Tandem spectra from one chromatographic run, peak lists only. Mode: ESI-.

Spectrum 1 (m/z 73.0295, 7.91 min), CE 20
61.175 100

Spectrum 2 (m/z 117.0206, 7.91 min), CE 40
99.926 100
117.021 10

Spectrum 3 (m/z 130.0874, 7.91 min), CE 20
130.087 100
64.982 2
101.575 2
93.216 2
92.296 2

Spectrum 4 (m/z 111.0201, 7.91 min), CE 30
111.020 100
68.025 18

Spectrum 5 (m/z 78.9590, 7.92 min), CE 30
78.959 100
78.919 31
79.018 9

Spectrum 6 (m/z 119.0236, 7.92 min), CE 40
101.924 100
76.970 62
66.010 56
93.021 14
92.013 13
94.981 12
99.926 7
92.913 5

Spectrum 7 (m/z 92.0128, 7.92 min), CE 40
66.010 100
65.015 78
51.967 20
56.988 19

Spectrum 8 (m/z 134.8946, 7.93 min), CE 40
134.895 100
99.926 5
66.010 1

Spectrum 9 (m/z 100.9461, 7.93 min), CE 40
100.946 100
51.348 6
70.333 6

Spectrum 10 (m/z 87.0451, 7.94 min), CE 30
87.045 100
75.081 28
63.836 22
64.517 20

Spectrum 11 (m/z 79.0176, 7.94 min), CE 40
79.018 100
76.269 12
66.821 12
57.959 12

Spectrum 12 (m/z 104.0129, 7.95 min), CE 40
104.013 100
53.067 4

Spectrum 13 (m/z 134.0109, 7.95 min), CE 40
134.011 100
66.010 63
107.036 50
99.926 45
107.024 31
93.021 8

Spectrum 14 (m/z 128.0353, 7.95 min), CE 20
128.035 100
83.348 4
116.203 4
104.912 3

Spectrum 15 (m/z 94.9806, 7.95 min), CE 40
76.970 100
94.981 89

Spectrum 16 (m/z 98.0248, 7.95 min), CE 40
98.025 100
66.700 8
90.282 7
62.219 7

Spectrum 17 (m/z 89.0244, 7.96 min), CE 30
89.025 100
83.958 4

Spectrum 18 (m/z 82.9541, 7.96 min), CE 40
82.954 100
52.629 4
53.009 4

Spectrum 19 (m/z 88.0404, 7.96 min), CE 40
88.040 100
55.646 9

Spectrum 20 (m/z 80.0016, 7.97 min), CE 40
80.002 100
57.481 2

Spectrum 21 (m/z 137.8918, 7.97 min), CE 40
137.892 100
100.926 5
66.009 3

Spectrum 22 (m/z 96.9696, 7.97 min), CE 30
78.959 100
96.970 68
62.053 3

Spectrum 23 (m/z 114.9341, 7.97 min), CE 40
114.934 100
97.931 21
99.926 2
84.939 1
75.972 1

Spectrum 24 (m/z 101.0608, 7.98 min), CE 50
101.061 100
74.908 4
93.004 4

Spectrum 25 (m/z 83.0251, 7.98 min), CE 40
82.954 100
83.025 98
83.013 20

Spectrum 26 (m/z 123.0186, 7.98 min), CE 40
123.019 100
118.211 14

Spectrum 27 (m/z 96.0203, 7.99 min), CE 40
96.020 100
78.959 6

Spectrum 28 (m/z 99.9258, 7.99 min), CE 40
99.926 100
79.110 2
87.995 2
96.888 2

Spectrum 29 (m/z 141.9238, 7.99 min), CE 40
141.924 100
59.014 56
99.926 43
60.017 43
97.932 7
70.904 5

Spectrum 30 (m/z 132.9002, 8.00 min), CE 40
132.900 100
115.004 6
97.931 5
71.014 3
115.921 2
66.010 2
80.893 2

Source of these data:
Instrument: Thermo Orbitrap Exploris 120
Run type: pooled QC
This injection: material: Colon; chromatography: HILIC; Atlantis Premier BEH Z-HILIC Column (2.1 × 100 mm, 1.7 μm)
Dataset: Metabolic Flux Analysis of Glycolysis and the Pentose Phosphate Pathway Using U-¹³C-Glucose Stable Isotope Tracing in WT type and TIGAR-knockout HIEC-6 cells
